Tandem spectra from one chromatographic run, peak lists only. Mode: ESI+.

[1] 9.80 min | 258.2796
[101.949,30]|[107.010,30]|[108.994,36]|[125.094,38]|[146.996,37]|[149.047,31]|[152.950,26]|[156.990,36]|[161.003,30]|[191.097,27]|[192.014,44]|[198.911,36]|[200.921,25]|[211.966,19]|[214.929,35]|[239.239,23]|[245.123,42]|[254.960,34]|[256.259,25]|[256.298,100]|[258.283,92]

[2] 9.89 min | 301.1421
[112.967,9]|[144.993,8]|[151.073,6]|[153.092,11]|[164.979,13]|[188.151,8]|[189.091,6]|[194.954,8]|[210.046,9]|[211.150,13]|[216.917,13]|[225.127,7]|[227.052,11]|[227.868,14]|[258.277,11]|[259.288,9]|[261.066,9]|[266.877,10]|[277.959,8]|[282.269,13]|[294.950,10]|[297.073,12]|[301.138,100]

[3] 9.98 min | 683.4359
[199.147,11]|[200.095,7]|[331.169,8]|[337.896,7]|[342.893,8]|[348.176,9]|[358.218,8]|[378.293,9]|[419.229,7]|[425.278,9]|[425.853,7]|[448.011,9]|[457.846,11]|[488.276,9]|[499.875,10]|[520.062,9]|[526.130,8]|[541.802,10]|[557.107,8]|[582.022,7]|[593.903,8]|[594.165,7]|[597.332,6]|[601.996,9]|[603.961,8]|[609.952,9]|[611.324,7]|[618.040,7]|[622.024,10]|[642.657,8]|[644.003,21]|[646.173,12]|[653.026,6]|[678.091,8]|[680.908,6]|[683.432,100]

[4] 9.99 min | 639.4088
[164.078,10]|[171.059,12]|[226.911,12]|[245.972,9]|[246.100,7]|[272.935,9]|[274.981,9]|[276.974,8]|[297.005,15]|[303.134,9]|[314.917,10]|[364.278,8]|[378.866,12]|[395.251,10]|[415.724,11]|[415.882,13]|[421.335,9]|[435.829,8]|[443.842,12]|[445.273,10]|[449.947,12]|[460.861,11]|[470.870,14]|[490.901,8]|[505.036,7]|[513.849,11]|[517.669,8]|[536.207,11]|[550.261,8]|[568.970,10]|[575.077,11]|[589.082,16]|[591.166,8]|[607.222,8]|[622.034,9]|[639.404,100]

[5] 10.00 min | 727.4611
[125.056,6]|[167.066,7]|[186.087,8]|[262.935,4]|[297.059,7]|[327.233,6]|[361.276,4]|[365.289,5]|[385.031,5]|[398.971,4]|[435.214,5]|[453.245,4]|[460.853,6]|[478.845,5]|[492.980,6]|[504.786,4]|[508.881,5]|[516.849,4]|[521.774,5]|[616.843,4]|[621.443,6]|[621.771,4]|[633.568,6]|[638.823,6]|[641.351,5]|[641.391,5]|[642.359,7]|[642.702,4]|[644.025,6]|[653.825,7]|[656.453,7]|[662.842,5]|[680.918,4]|[704.910,5]|[706.486,4]|[727.454,100]

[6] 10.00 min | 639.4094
[208.135,7]|[243.118,6]|[298.973,6]|[301.214,6]|[311.149,8]|[327.215,7]|[341.200,6]|[344.036,7]|[356.367,10]|[358.900,8]|[371.791,6]|[374.814,6]|[376.206,6]|[382.875,6]|[431.928,8]|[451.260,6]|[455.226,7]|[461.237,7]|[468.808,6]|[469.817,8]|[478.871,7]|[519.250,7]|[524.788,6]|[548.894,6]|[550.905,8]|[553.309,7]|[565.022,11]|[571.127,6]|[585.841,6]|[589.242,6]|[598.753,9]|[607.772,11]|[622.481,6]|[631.931,6]|[637.355,6]|[639.404,100]

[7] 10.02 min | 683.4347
[158.961,3]|[257.104,4]|[278.882,2]|[281.180,3]|[282.891,2]|[314.998,3]|[331.169,3]|[337.259,6]|[365.209,5]|[369.833,5]|[401.759,3]|[402.868,5]|[419.237,3]|[425.791,4]|[438.908,3]|[484.839,3]|[490.098,3]|[598.247,2]|[598.344,3]|[610.222,4]|[622.024,5]|[623.857,5]|[624.816,3]|[625.015,3]|[630.321,4]|[637.787,3]|[643.964,3]|[644.022,7]|[645.035,4]|[646.171,6]|[655.321,3]|[659.174,3]|[659.342,6]|[662.765,4]|[674.488,3]|[683.432,100]

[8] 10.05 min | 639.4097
[115.128,4]|[127.033,4]|[129.991,5]|[243.124,5]|[244.943,4]|[288.918,4]|[327.226,3]|[333.135,4]|[334.284,4]|[335.074,3]|[337.099,2]|[344.232,3]|[376.186,5]|[388.950,3]|[412.169,6]|[414.889,4]|[428.345,5]|[438.896,3]|[493.828,3]|[513.254,4]|[532.866,5]|[539.280,2]|[547.235,4]|[553.305,6]|[555.289,4]|[565.822,6]|[581.835,4]|[587.002,4]|[589.652,4]|[602.006,4]|[602.870,3]|[622.023,3]|[639.406,100]

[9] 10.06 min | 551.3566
[111.041,9]|[142.062,15]|[156.079,7]|[170.090,14]|[199.097,15]|[216.859,10]|[217.064,8]|[220.931,10]|[271.156,10]|[288.921,10]|[330.839,12]|[342.996,10]|[347.897,7]|[352.837,6]|[370.863,11]|[373.897,12]|[385.172,7]|[422.843,11]|[426.214,11]|[443.037,7]|[465.229,11]|[486.975,15]|[487.858,10]|[505.170,8]|[520.479,12]|[551.352,100]

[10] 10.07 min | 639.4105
[127.035,2]|[135.003,2]|[158.079,2]|[199.100,2]|[200.102,2]|[232.090,2]|[243.126,3]|[255.119,3]|[257.142,3]|[259.121,2]|[262.922,2]|[274.130,2]|[301.162,2]|[319.852,2]|[331.180,2]|[347.174,2]|[359.198,2]|[362.203,2]|[369.129,2]|[516.772,2]|[517.370,2]|[521.520,2]|[526.787,3]|[538.005,2]|[545.216,2]|[554.302,3]|[574.032,3]|[576.815,2]|[579.955,2]|[597.921,2]|[608.464,2]|[619.168,2]|[622.024,2]|[623.514,2]|[637.893,2]|[639.407,100]

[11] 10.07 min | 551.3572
[67.053,10]|[121.099,11]|[123.120,5]|[127.035,9]|[156.079,13]|[157.162,10]|[171.062,5]|[192.939,8]|[214.191,4]|[243.121,7]|[247.090,9]|[255.835,8]|[273.985,8]|[276.110,6]|[298.935,5]|[321.245,6]|[330.843,5]|[339.001,9]|[349.268,8]|[390.938,5]|[418.887,8]|[425.218,12]|[426.210,6]|[465.248,9]|[475.216,9]|[479.241,9]|[487.533,9]|[504.808,8]|[510.080,8]|[526.257,10]|[527.838,9]|[531.154,12]|[545.519,4]|[549.346,6]|[551.352,100]

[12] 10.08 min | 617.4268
[133.086,34]|[135.003,38]|[158.929,36]|[184.965,38]|[247.200,32]|[248.921,34]|[269.945,33]|[281.090,35]|[311.957,36]|[333.956,44]|[344.853,40]|[351.959,38]|[352.941,32]|[358.960,36]|[373.978,50]|[375.974,41]|[393.971,100]|[394.970,34]|[395.950,38]|[402.797,35]|[415.966,60]|[416.942,32]|[455.986,47]|[457.995,62]|[475.995,97]|[478.076,36]|[491.302,32]|[504.839,37]|[516.103,33]|[522.329,39]|[540.007,76]|[550.630,44]|[552.331,38]|[557.160,46]|[558.010,81]|[559.176,33]

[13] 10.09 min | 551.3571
[142.055,5]|[186.087,5]|[199.088,7]|[216.089,5]|[227.130,8]|[241.161,5]|[253.118,4]|[278.982,6]|[288.884,4]|[320.942,3]|[336.909,5]|[340.186,4]|[354.862,5]|[377.210,5]|[417.849,3]|[420.894,3]|[425.220,4]|[443.884,3]|[444.920,6]|[455.235,4]|[464.852,4]|[465.246,12]|[467.241,4]|[468.778,4]|[492.322,5]|[514.382,3]|[522.930,7]|[532.035,3]|[542.798,3]|[549.300,4]|[549.360,6]|[549.654,3]|[551.357,100]

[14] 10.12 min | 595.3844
[90.978,3]|[112.052,3]|[171.064,3]|[183.097,3]|[184.984,3]|[213.106,3]|[232.096,3]|[243.113,3]|[243.972,3]|[262.103,3]|[273.103,3]|[280.903,3]|[284.165,3]|[288.144,3]|[332.946,4]|[333.146,3]|[336.040,3]|[336.321,3]|[347.178,3]|[352.957,3]|[359.953,3]|[373.897,3]|[375.191,3]|[385.168,3]|[435.920,4]|[445.895,3]|[468.877,3]|[510.283,3]|[510.746,3]|[524.848,3]|[527.980,3]|[543.267,3]|[551.630,3]|[551.835,4]|[593.316,3]|[595.381,100]

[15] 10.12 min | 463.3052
[107.966,6]|[143.997,10]|[188.916,10]|[202.937,10]|[215.093,11]|[218.068,9]|[241.130,8]|[244.896,11]|[275.856,8]|[307.861,10]|[327.050,8]|[337.179,11]|[344.180,8]|[356.860,7]|[357.845,9]|[362.866,7]|[377.192,17]|[378.363,10]|[379.211,9]|[392.159,12]|[415.923,5]|[416.195,6]|[419.180,12]|[437.875,7]|[438.992,13]|[446.984,9]|[463.301,100]

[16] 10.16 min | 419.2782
[126.968,52]|[254.783,35]|[263.991,72]|[293.144,68]|[295.197,61]|[303.134,59]|[314.320,51]|[320.058,49]|[332.866,32]|[333.168,100]|[336.938,56]|[350.978,58]|[358.874,37]|[370.794,68]|[388.460,77]|[397.915,49]

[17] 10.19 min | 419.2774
[127.035,8]|[142.058,7]|[147.083,8]|[149.022,14]|[184.070,6]|[200.109,8]|[226.923,8]|[247.945,7]|[249.961,9]|[250.909,7]|[266.311,4]|[276.918,5]|[293.143,9]|[313.798,7]|[315.189,11]|[316.887,9]|[322.141,7]|[334.164,8]|[335.198,5]|[358.798,6]|[367.033,8]|[367.147,6]|[370.863,8]|[396.439,6]|[399.906,6]|[417.243,4]|[419.278,100]

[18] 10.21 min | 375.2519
[157.964,6]|[173.080,9]|[200.876,6]|[222.938,8]|[239.239,7]|[249.886,8]|[250.112,5]|[261.913,6]|[272.088,5]|[278.955,6]|[292.937,6]|[312.903,10]|[315.182,7]|[320.187,6]|[321.941,4]|[331.220,7]|[332.210,7]|[338.053,6]|[350.009,8]|[352.381,10]|[352.882,7]|[366.927,8]|[375.249,100]

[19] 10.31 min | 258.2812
[124.951,29]|[143.890,33]|[149.022,24]|[171.135,22]|[209.185,25]|[221.947,43]|[221.967,33]|[230.097,27]|[232.924,44]|[233.904,46]|[258.281,100]

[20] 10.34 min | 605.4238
[107.966,11]|[207.077,11]|[220.892,10]|[277.070,14]|[303.193,9]|[356.856,7]|[356.893,10]|[382.840,8]|[383.167,13]|[443.863,10]|[461.896,7]|[492.843,5]|[519.863,10]|[522.994,12]|[524.839,6]|[559.812,12]|[582.830,6]|[595.306,15]|[602.534,6]|[605.423,100]

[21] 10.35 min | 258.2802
[118.945,25]|[154.017,30]|[163.019,31]|[181.053,25]|[195.984,27]|[214.929,24]|[236.943,38]|[237.052,26]|[256.262,38]|[258.279,100]

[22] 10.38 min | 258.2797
[111.044,100]|[115.960,56]|[161.018,85]|[184.884,82]|[188.913,71]|[215.200,65]|[219.033,86]|[256.265,71]

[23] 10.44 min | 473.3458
[139.031,13]|[218.921,10]|[226.216,10]|[282.901,5]|[300.827,7]|[302.975,9]|[311.897,7]|[319.866,8]|[366.880,8]|[371.872,9]|[375.943,9]|[408.842,8]|[433.182,10]|[433.488,8]|[445.777,12]|[450.825,13]|[471.181,6]|[473.343,100]

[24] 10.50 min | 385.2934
[119.950,9]|[160.920,9]|[252.899,8]|[264.900,8]|[267.111,5]|[274.895,8]|[286.956,6]|[295.193,9]|[295.836,10]|[296.182,8]|[302.919,8]|[303.991,10]|[321.927,11]|[324.245,9]|[325.669,10]|[327.236,13]|[327.921,5]|[328.260,5]|[331.013,9]|[331.039,8]|[337.165,4]|[343.247,7]|[344.945,11]|[349.990,10]|[352.011,12]|[367.315,6]|[369.963,7]|[370.326,9]|[380.953,5]|[385.292,100]

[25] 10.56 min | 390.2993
[162.936,14]|[168.002,10]|[227.955,12]|[262.928,8]|[269.170,10]|[276.981,12]|[304.959,11]|[309.001,10]|[309.872,12]|[325.946,17]|[329.241,7]|[330.029,8]|[331.890,6]|[332.866,14]|[338.979,12]|[347.960,7]|[348.997,15]|[349.778,7]|[356.754,13]|[358.983,14]|[367.990,11]|[368.147,9]|[371.772,14]|[384.285,7]|[385.934,8]|[388.189,12]|[388.252,15]|[390.298,100]

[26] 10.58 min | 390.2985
[149.017,10]|[181.016,10]|[189.954,8]|[195.883,9]|[202.014,9]|[206.883,11]|[251.120,13]|[258.993,9]|[268.994,12]|[295.196,9]|[297.361,13]|[306.926,13]|[313.185,12]|[321.884,9]|[322.273,13]|[325.213,8]|[329.932,8]|[331.959,11]|[334.946,10]|[338.991,13]|[359.772,10]|[360.142,11]|[375.951,9]|[388.338,12]|[390.297,100]

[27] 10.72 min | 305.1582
[133.107,10]|[143.075,12]|[171.012,10]|[173.138,13]|[183.078,10]|[217.871,7]|[222.908,6]|[238.931,6]|[244.208,7]|[245.884,9]|[250.979,5]|[253.897,8]|[299.703,5]|[303.197,10]|[305.157,100]

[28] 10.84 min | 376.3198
[112.992,7]|[129.101,5]|[145.103,6]|[155.106,6]|[202.999,8]|[227.100,5]|[242.014,5]|[273.952,10]|[298.165,6]|[300.900,7]|[309.204,5]|[311.957,8]|[321.284,7]|[328.188,4]|[328.866,6]|[330.948,6]|[334.874,5]|[349.860,9]|[376.318,100]

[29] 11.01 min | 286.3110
[133.100,8]|[160.899,7]|[177.162,8]|[208.969,6]|[218.915,11]|[220.928,7]|[226.962,5]|[231.064,10]|[245.130,6]|[262.938,9]|[263.875,7]|[266.126,7]|[284.289,10]|[284.334,12]|[286.308,100]

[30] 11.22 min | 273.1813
[96.117,3]|[108.994,5]|[109.102,5]|[135.003,6]|[188.167,3]|[194.204,6]|[211.201,8]|[212.206,2]|[217.102,7]|[217.125,7]|[229.211,13]|[230.219,15]|[230.268,3]|[231.216,12]|[231.951,5]|[248.177,4]|[248.226,6]|[253.187,5]|[254.205,5]|[263.112,8]|[270.278,4]|[271.203,8]|[273.179,100]

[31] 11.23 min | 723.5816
[173.077,11]|[220.934,9]|[264.169,11]|[267.163,19]|[267.208,12]|[269.157,9]|[285.172,32]|[286.178,12]|[289.172,9]|[303.182,33]|[304.186,11]|[305.199,10]|[321.196,14]|[322.202,9]|[367.086,7]|[374.302,100]|[374.438,9]|[375.307,33]|[375.800,8]|[385.769,9]|[431.158,12]|[459.141,9]|[495.067,9]|[495.370,27]|[496.377,15]|[499.394,9]|[499.479,8]|[513.375,13]|[514.365,8]|[536.400,9]|[591.357,12]|[641.346,11]|[662.273,9]|[686.068,7]|[699.304,8]|[721.407,8]

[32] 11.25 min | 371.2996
[101.951,82]|[107.970,57]|[131.972,67]|[141.964,76]|[159.972,72]|[175.015,49]|[189.017,75]|[211.207,58]|[251.076,62]|[251.200,100]|[257.924,83]|[267.165,54]|[269.922,51]|[274.186,61]|[285.175,54]|[286.174,62]|[296.949,88]|[305.216,62]|[306.024,59]|[310.226,84]|[312.178,51]|[327.143,59]|[329.237,66]|[339.137,51]|[342.189,54]|[343.188,95]|[349.067,75]|[350.169,51]|[369.167,63]|[369.301,68]

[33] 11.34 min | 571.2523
[288.931,6]|[298.014,4]|[330.879,4]|[348.908,5]|[350.974,4]|[352.078,4]|[353.959,4]|[405.994,4]|[429.495,5]|[462.880,5]|[465.500,5]|[469.181,4]|[505.170,4]|[509.278,10]|[510.286,4]|[511.280,5]|[523.209,4]|[524.916,4]|[525.240,6]|[525.472,4]|[526.250,5]|[531.259,100]|[531.443,4]|[532.209,5]|[532.265,46]|[532.411,4]|[532.567,4]|[533.267,7]|[542.233,4]|[543.254,7]|[551.260,4]|[559.101,4]|[561.271,21]|[562.284,5]|[569.335,4]|[571.250,23]

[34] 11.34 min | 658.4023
[99.986,9]|[150.127,21]|[150.193,6]|[151.124,7]|[242.151,6]|[322.877,9]|[388.856,7]|[392.144,8]|[397.153,6]|[415.903,7]|[437.142,7]|[453.211,8]|[454.223,6]|[454.984,6]|[460.285,9]|[487.296,6]|[509.278,100]|[509.514,7]|[510.281,67]|[511.285,18]|[525.965,6]|[527.280,7]|[531.264,26]|[532.261,9]|[543.253,6]|[544.250,9]|[557.159,6]|[577.040,8]|[579.447,7]|[599.016,8]|[600.254,6]|[616.294,6]|[617.169,6]|[617.288,6]|[629.976,7]|[655.291,7]

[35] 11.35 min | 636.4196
[134.100,15]|[150.128,100]|[150.151,15]|[151.139,14]|[278.291,10]|[288.921,12]|[378.309,7]|[381.789,7]|[419.180,9]|[433.861,8]|[461.220,8]|[480.166,12]|[499.207,10]|[509.271,12]|[531.253,10]|[532.255,7]|[537.239,8]|[570.994,8]|[587.234,8]|[592.289,9]|[593.219,12]|[593.258,11]|[593.457,10]|[594.227,9]|[595.888,8]|[599.231,8]|[606.678,12]|[607.301,10]|[612.210,9]|[612.247,11]|[613.269,7]|[614.295,10]|[615.746,11]|[633.412,8]|[634.421,15]|[634.911,10]

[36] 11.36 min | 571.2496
[288.915,6]|[311.293,5]|[324.327,5]|[357.044,4]|[361.101,8]|[362.119,6]|[388.824,7]|[394.073,5]|[405.325,5]|[449.143,5]|[487.212,5]|[504.911,5]|[506.661,5]|[509.285,11]|[510.035,5]|[510.269,5]|[515.800,7]|[525.252,7]|[526.250,7]|[531.258,100]|[531.658,5]|[532.159,4]|[532.266,32]|[532.891,4]|[533.231,5]|[533.279,5]|[534.981,5]|[535.469,4]|[543.255,11]|[544.257,4]|[550.247,5]|[561.271,11]|[562.258,6]|[567.271,5]|[569.273,9]|[571.248,30]

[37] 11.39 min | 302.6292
[136.927,13]|[165.140,14]|[173.140,19]|[182.887,14]|[201.166,13]|[211.022,19]|[221.878,11]|[228.120,19]|[255.103,18]|[263.126,17]|[272.128,60]|[275.120,18]|[281.137,100]|[282.134,15]|[283.266,14]|[287.036,14]|[288.147,16]|[290.137,41]|[291.148,26]|[292.742,19]|[293.143,20]|[300.134,13]|[301.055,11]

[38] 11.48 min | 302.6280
[131.085,19]|[136.929,18]|[160.125,20]|[183.113,27]|[215.913,23]|[216.920,24]|[222.867,21]|[226.911,21]|[251.016,17]|[263.128,47]|[266.145,26]|[272.130,19]|[281.136,100]|[282.001,20]|[285.902,12]|[287.027,16]|[290.140,59]|[290.181,17]|[292.300,11]|[292.702,18]|[293.148,23]|[294.165,26]|[301.090,11]

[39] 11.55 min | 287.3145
[128.893,13]|[143.997,17]|[173.864,13]|[187.995,14]|[194.871,20]|[197.030,13]|[247.203,19]|[270.193,10]|[271.129,31]|[285.175,22]|[285.293,24]|[287.312,100]

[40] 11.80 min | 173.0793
[110.966,9]|[120.027,5]|[120.079,12]|[122.019,8]|[131.995,7]|[132.969,8]|[135.106,15]|[141.994,10]|[142.975,9]|[173.079,100]

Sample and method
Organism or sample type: Actinomyces sp. XH001
MS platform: maXis
Sample: material: biofilm extract
Dataset: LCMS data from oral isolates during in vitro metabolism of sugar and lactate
